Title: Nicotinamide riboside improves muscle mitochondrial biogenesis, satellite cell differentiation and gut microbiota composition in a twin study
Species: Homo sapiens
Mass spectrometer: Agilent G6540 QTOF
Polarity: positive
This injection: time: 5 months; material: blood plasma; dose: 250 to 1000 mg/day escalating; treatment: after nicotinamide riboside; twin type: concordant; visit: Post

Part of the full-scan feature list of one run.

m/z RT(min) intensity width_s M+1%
249.108 1.35 9.9e2 2 -
152.022 1.35 9.0e2 4 -
72.044 1.35 7.0e2 4 -
172.119 1.36 2.3e3 4 -
506.360 1.36 2.2e3 4 27
136.049 1.36 1.7e3 4 -
175.988 1.36 5.1e2 7 -
199.156 1.37 1.6e3 2 -
1589.050 1.37 1.2e3 3 76
302.197 1.37 8.2e2 4 -
1098.633 1.37 6.1e2 4 -
1003.673 1.37 4.6e2 7 -
460.371 1.37 4.3e2 2 -
1567.065 1.38 2.3e3 3 73
536.403 1.38 1.9e3 4 -
672.291 1.38 1.9e3 4 40
86.096 1.38 1.6e3 4 -
1083.670 1.38 7.6e2 3 -
1587.035 1.38 7.4e2 4 68
534.356 1.38 7.0e2 5 -
292.046 1.38 5.0e2 5 -
396.163 1.39 1.8e3 2 -
497.423 1.39 9.0e2 3 -
283.104 1.39 8.1e2 2 -
333.247 1.39 7.3e2 3 -
339.289 1.39 6.8e2 3 -
1096.612 1.39 6.2e2 3 -
777.518 1.39 5.5e2 4 -
1081.655 1.39 5.1e2 3 -
1071.168 1.39 4.6e2 3 -
1281.931 1.39 4.5e2 18 -
512.415 1.40 2.2e3 155 -
560.310 1.40 2.2e3 4 -
330.227 1.40 1.5e3 3 -
219.011 1.40 9.7e2 2 -
523.134 1.40 6.6e2 5 -
242.223 1.40 4.6e2 8 -
1055.699 1.40 4.0e2 2 -
682.329 1.41 1.9e3 3 33
987.641 1.41 1.5e3 3 71
619.256 1.41 1.0e3 3 31
271.165 1.41 9.3e2 4 -
213.196 1.41 5.9e2 9 -
283.177 1.41 5.0e2 6 -
580.405 1.41 4.1e2 3 -
1559.003 1.43 1.9e3 2 85
337.274 1.43 9.4e2 2 -
1277.899 1.43 8.5e2 4 57
1055.634 1.43 8.4e2 2 -
795.967 1.43 4.7e2 3 -
1079.636 1.43 3.9e2 3 -
534.386 1.43 3.9e2 4 -
811.602 1.43 3.8e2 15 -
1092.591 1.43 3.8e2 4 -
522.087 1.44 1.0e3 5 -
1043.126 1.44 8.9e2 3 -
1557.987 1.44 5.6e2 2 -
964.639 1.44 5.4e2 2 -
255.145 1.45 1.7e3 5 20
1081.605 1.45 1.4e3 4 31
257.112 1.45 9.1e2 3 -
1532.989 1.45 7.8e2 4 92
782.965 1.45 6.8e2 4 -
1053.624 1.45 6.0e2 3 69
599.443 1.45 5.6e2 3 -
498.034 1.45 5.2e2 6 -
1068.575 1.45 4.8e2 5 102
1031.134 1.46 1.2e3 4 69
671.324 1.46 4.7e2 3 -
554.393 1.47 2.1e3 4 39
313.273 1.47 1.8e3 4 -
1019.135 1.47 1.4e3 4 -
1508.988 1.47 1.4e3 4 67
104.106 1.47 1.1e3 6 -
186.124 1.47 1.1e3 8 -
200.139 1.47 1.0e3 5 -
498.215 1.47 8.6e2 4 -
1044.583 1.48 1.4e3 4 67
1029.630 1.48 1.2e3 2 101
1253.903 1.48 9.7e2 5 66
862.621 1.48 5.0e2 5 -
595.255 1.49 1.8e3 4 30
506.324 1.49 1.0e3 4 -
770.462 1.49 8.5e2 3 84
1484.991 1.49 7.0e2 3 84
440.382 1.49 5.5e2 30 -
540.304 1.49 5.0e2 7 -
162.127 1.49 4.0e2 14 -
987.642 1.50 2.2e3 2 49
1011.641 1.50 1.6e3 4 42
208.133 1.50 1.3e3 4 -
999.651 1.50 5.7e2 3 -
316.320 1.50 5.5e2 2 -
476.314 1.50 5.4e2 4 -
1001.664 1.51 1.7e3 4 50
975.648 1.51 1.3e3 2 -
585.227 1.51 9.6e2 4 -
532.280 1.51 7.4e2 4 -
701.564 1.51 6.4e2 7 -
702.540 1.51 6.0e2 40 -
354.337 1.51 4.3e2 7 -
542.424 1.51 4.2e2 4 -
673.327 1.51 3.7e2 3 -
640.319 1.52 1.6e3 4 -
574.316 1.52 9.9e2 6 -
158.104 1.52 9.3e2 6 -
282.279 1.52 8.0e2 6 -
615.482 1.52 7.3e2 3 -
584.265 1.52 5.4e2 5 -
242.220 1.52 5.3e2 6 -
111.091 1.52 4.4e2 5 -
220.134 1.52 4.1e2 5 -
492.308 1.53 2.2e3 4 -
480.309 1.53 1.4e3 4 -
428.336 1.53 1.1e3 30 -
504.307 1.53 1.1e3 5 -
504.339 1.53 8.3e2 4 40
834.598 1.53 6.8e2 6 50
485.366 1.53 5.1e2 6 -
709.101 1.53 5.0e2 4 -
358.093 1.53 4.8e2 12 -
601.472 1.53 4.6e2 15 -
181.083 1.54 1.2e3 3 -
157.132 1.54 6.0e2 6 -
813.009 1.54 5.8e2 4 -
399.163 1.54 5.8e2 3 -
136.049 1.54 5.3e2 18 -
351.330 1.54 5.2e2 6 -
365.346 1.54 5.1e2 4 -
515.415 1.54 4.6e2 6 -
154.061 1.55 2.0e3 4 -
159.028 1.55 9.3e2 6 -
312.328 1.55 7.7e2 4 -
322.289 1.55 7.1e2 4 -
815.008 1.55 5.9e2 4 -
171.150 1.55 5.5e2 12 -
340.353 1.55 4.5e2 5 -
713.102 1.55 4.0e2 4 -
963.643 1.56 2.2e3 4 48
72.080 1.56 7.1e2 4 -
711.100 1.56 6.3e2 4 -
481.348 1.56 6.1e2 2 -
454.370 1.56 3.8e2 18 -
227.174 1.57 1.2e3 12 -
144.080 1.57 8.8e2 4 -
391.284 1.57 8.2e2 5 -
333.301 1.57 8.2e2 8 -
679.511 1.57 7.6e2 10 -
243.206 1.57 7.1e2 4 -
118.065 1.57 5.8e2 4 -
213.198 1.57 5.3e2 5 -
143.073 1.57 5.2e2 4 -
385.350 1.57 4.6e2 10 -
408.332 1.57 4.6e2 9 -
280.238 1.57 4.3e2 13 -
428.385 1.57 4.1e2 7 -
251.185 1.57 3.9e2 7 -
146.060 1.58 1.3e3 4 -
337.143 1.58 9.5e2 10 -
506.264 1.58 9.1e2 4 -
935.609 1.58 8.7e2 2 45
283.129 1.58 7.3e2 3 -
538.539 1.58 6.6e2 21 -
170.058 1.58 4.9e2 2 -
356.077 1.58 4.6e2 7 -
466.328 1.58 4.2e2 3 -
212.143 1.59 1.3e3 14 -
262.253 1.59 5.5e2 34 -
396.354 1.59 5.3e2 9 -
283.175 1.59 5.1e2 9 -
277.198 1.59 4.7e2 11 -
347.230 1.59 4.4e2 4 -
344.231 1.59 4.2e2 4 -
469.392 1.60 1.0e3 8 -
312.157 1.60 7.6e2 9 -
239.146 1.60 7.0e2 8 -
210.161 1.60 4.5e2 4 -
301.118 1.60 4.4e2 6 -
565.567 1.61 6.8e2 12 -
585.227 1.61 6.0e2 12 -
316.322 1.61 5.2e2 7 -
196.146 1.61 4.5e2 3 -
116.106 1.62 5.0e2 4 -
466.295 1.63 1.3e3 4 -
127.073 1.63 1.3e3 4 -
142.088 1.63 1.1e3 9 -
454.331 1.63 9.4e2 4 -
301.187 1.63 7.8e2 5 -
540.367 1.63 7.6e2 4 -
386.123 1.63 4.6e2 10 -
279.132 1.64 1.1e3 3 -
59.072 1.64 6.3e2 4 -
112.050 1.65 2.2e3 4 -
292.155 1.65 9.0e2 4 -
193.142 1.65 5.4e2 18 -
483.330 1.65 3.9e2 3 -
302.197 1.65 3.9e2 2 -
311.314 1.66 1.0e3 11 -
528.435 1.66 5.8e2 11 -
299.138 1.66 5.7e2 9 -
309.298 1.66 5.1e2 13 -
484.398 1.66 4.7e2 6 -
351.330 1.67 5.0e2 13 -
133.077 1.67 4.6e2 13 -
243.209 1.67 4.4e2 6 -
178.160 1.67 3.9e2 4 -
488.313 1.68 6.7e2 3 -
229.198 1.68 5.9e2 14 -
710.208 1.68 5.3e2 17 -
702.532 1.68 5.0e2 6 -
150.127 1.68 4.7e2 6 -
466.328 1.69 1.9e3 4 33
172.096 1.69 3.9e2 4 -
537.536 1.70 1.1e3 20 -
203.064 1.70 6.9e2 59 -
777.692 1.70 6.6e2 4 -
346.130 1.70 4.0e2 7 -
290.285 1.70 3.9e2 18 -
234.044 1.71 1.0e3 3 -
381.341 1.71 5.9e2 31 -
173.080 1.71 4.4e2 7 -
464.313 1.72 1.2e3 5 -
199.129 1.72 8.6e2 13 -
242.223 1.72 7.3e2 24 -
347.316 1.72 6.7e2 9 -
454.372 1.72 4.6e2 5 -
364.142 1.72 4.3e2 35 -
440.277 1.73 1.3e3 5 -
548.276 1.73 1.1e3 2 -
344.228 1.73 6.5e2 5 -
628.498 1.73 6.2e2 12 -
346.226 1.73 5.8e2 4 -
90.935 1.73 5.7e2 12 -
440.381 1.73 4.3e2 7 -
227.169 1.74 1.0e3 5 -
234.221 1.74 5.4e2 15 -
495.325 1.74 3.9e2 11 -
312.325 1.75 1.0e3 20 -
220.120 1.75 8.7e2 3 -
524.275 1.75 8.2e2 6 -
256.174 1.75 4.6e2 6 -
924.012 1.75 4.4e2 4 -
212.144 1.76 1.2e3 24 -
372.274 1.76 6.1e2 5 -
213.196 1.76 5.3e2 23 -
283.176 1.76 5.1e2 7 -
665.460 1.76 4.6e2 34 -
198.160 1.76 4.2e2 13 -
496.420 1.77 2.1e3 100 -
183.113 1.77 1.2e3 2 -
378.325 1.77 8.0e2 11 -
195.150 1.77 6.1e2 5 -
201.161 1.77 3.8e2 4 -
512.335 1.78 1.8e3 7 46
265.084 1.78 5.8e2 3 -
534.315 1.78 5.2e2 5 -
319.284 1.78 4.9e2 22 -
170.129 1.78 4.4e2 10 -
482.325 1.79 1.9e3 4 44
460.280 1.79 8.6e2 4 -
462.264 1.79 4.9e2 8 -
783.579 1.79 4.1e2 7 -
391.287 1.80 4.9e2 9 -
302.196 1.81 1.3e3 4 -
358.094 1.81 7.0e2 22 -
708.495 1.81 6.0e2 6 -
428.379 1.81 4.4e2 7 -
266.113 1.82 9.3e2 4 -
145.985 1.82 7.1e2 10 -
181.134 1.82 6.2e2 4 -
257.223 1.82 5.3e2 16 -
280.240 1.82 4.9e2 4 -
222.112 1.82 4.2e2 16 -
785.595 1.82 4.1e2 3 -
392.343 1.82 4.1e2 5 -
59.060 1.82 3.8e2 5 -
116.107 1.83 1.1e3 4 -
333.300 1.83 7.8e2 29 -
168.123 1.83 7.0e2 24 -
385.348 1.83 4.7e2 6 -
229.196 1.83 4.0e2 5 -
356.191 1.83 3.9e2 10 -
226.082 1.84 2.1e3 4 -
425.367 1.84 9.6e2 12 -
272.233 1.84 7.7e2 7 -
227.154 1.84 7.6e2 7 -
111.091 1.84 5.3e2 3 -
112.050 1.84 4.2e2 5 -
227.175 1.85 1.2e3 13 -
279.168 1.85 1.1e3 3 -
243.288 1.85 9.2e2 26 -
162.127 1.85 6.8e2 9 -
186.075 1.85 5.2e2 2 -
386.122 1.85 4.2e2 13 -
157.134 1.86 1.0e3 5 -
153.101 1.86 5.6e2 6 -
127.122 1.86 5.2e2 2 -
300.200 1.86 4.1e2 7 -
425.364 1.87 6.7e2 5 -
237.232 1.87 6.6e2 15 -
133.062 1.87 6.1e2 2 -
200.165 1.87 4.7e2 10 -
629.500 1.87 3.8e2 9 -
500.275 1.88 1.5e3 5 30
260.070 1.88 1.1e3 3 -
304.209 1.88 6.9e2 6 -
710.206 1.88 6.5e2 8 -
562.347 1.88 6.2e2 4 -
251.155 1.88 4.1e2 14 -
199.181 1.88 3.9e2 9 -
265.116 1.89 1.8e3 4 -
287.172 1.89 1.1e3 2 -
538.350 1.89 5.3e2 12 -
746.562 1.89 4.4e2 24 -
181.072 1.90 1.4e3 5 -
173.129 1.90 8.8e2 7 -
544.336 1.90 8.2e2 9 -
139.050 1.90 7.7e2 6 -
243.207 1.90 7.4e2 29 -
156.113 1.90 5.2e2 35 -
157.170 1.90 4.0e2 18 -
339.345 1.91 1.9e3 38 -
100.050 1.91 9.8e2 4 -
359.125 1.91 7.1e2 6 -
199.129 1.91 6.6e2 7 -
440.379 1.91 5.3e2 13 -
167.154 1.91 5.0e2 4 -
601.469 1.91 5.0e2 15 -
143.154 1.91 4.8e2 9 -
334.135 1.91 4.8e2 4 -
59.060 1.91 4.1e2 7 -
454.293 1.92 2.1e3 4 29
476.277 1.92 9.8e2 4 -
333.297 1.92 5.6e2 5 -
157.073 1.92 4.3e2 4 -
626.302 1.93 1.4e3 4 -
142.096 1.94 6.6e2 26 -
299.140 1.94 4.9e2 9 -
214.181 1.94 4.3e2 6 -
783.573 1.94 4.1e2 15 -
408.331 1.94 4.0e2 8 -
175.079 1.95 1.1e3 3 -
551.210 1.95 7.2e2 4 -
316.321 1.95 5.7e2 12 -
283.176 1.95 4.9e2 8 -
313.155 1.96 1.0e3 5 -
112.039 1.96 9.8e2 4 -
266.104 1.96 5.3e2 4 -
232.155 1.96 5.0e2 13 -
498.346 1.96 4.9e2 17 -
229.200 1.96 4.3e2 5 -
564.247 1.97 1.2e3 4 -
206.117 1.97 8.2e2 4 -
546.256 1.97 7.6e2 7 45
391.341 1.97 7.0e2 29 -
1051.578 1.97 6.9e2 4 67
570.257 1.97 6.2e2 5 -
136.051 1.97 4.8e2 18 -
396.332 1.97 4.7e2 5 -
365.343 1.97 4.4e2 6 -
208.169 1.97 4.2e2 12 -
169.133 1.99 1.1e3 6 -
174.124 1.99 4.6e2 12 -
141.102 1.99 4.4e2 14 -
178.159 1.99 3.8e2 6 -
256.118 2.00 8.0e2 3 -
147.984 2.00 6.1e2 7 -
924.015 2.00 4.1e2 15 -
1027.576 2.01 8.3e2 4 45
1029.591 2.01 5.0e2 2 -
287.169 2.01 4.8e2 7 -
340.352 2.01 4.7e2 6 -
289.292 2.01 4.4e2 23 -
234.096 2.01 4.1e2 6 -
601.265 2.02 9.5e2 7 52
540.249 2.02 7.9e2 5 43
359.127 2.02 5.6e2 7 -
391.287 2.02 4.9e2 5 -
199.181 2.02 4.7e2 12 -
185.164 2.02 4.4e2 9 -
346.133 2.02 4.4e2 10 -
548.333 2.02 4.3e2 3 -
1003.577 2.03 1.2e3 3 46
336.313 2.03 9.3e2 23 -
122.054 2.03 8.1e2 12 -
172.097 2.03 6.1e2 10 -
659.513 2.03 5.1e2 27 -
385.350 2.03 4.5e2 14 -
398.375 2.03 4.5e2 6 -
356.192 2.04 4.0e2 4 -
534.316 2.05 1.7e3 7 40
672.288 2.05 5.5e2 3 -
364.302 2.05 4.8e2 3 -
133.075 2.05 4.2e2 11 -
336.318 2.06 7.8e2 4 -
283.173 2.06 4.1e2 5 -
520.280 2.06 3.9e2 4 -
983.609 2.07 5.9e2 4 -
358.206 2.07 5.7e2 3 -
494.323 2.07 5.0e2 9 -
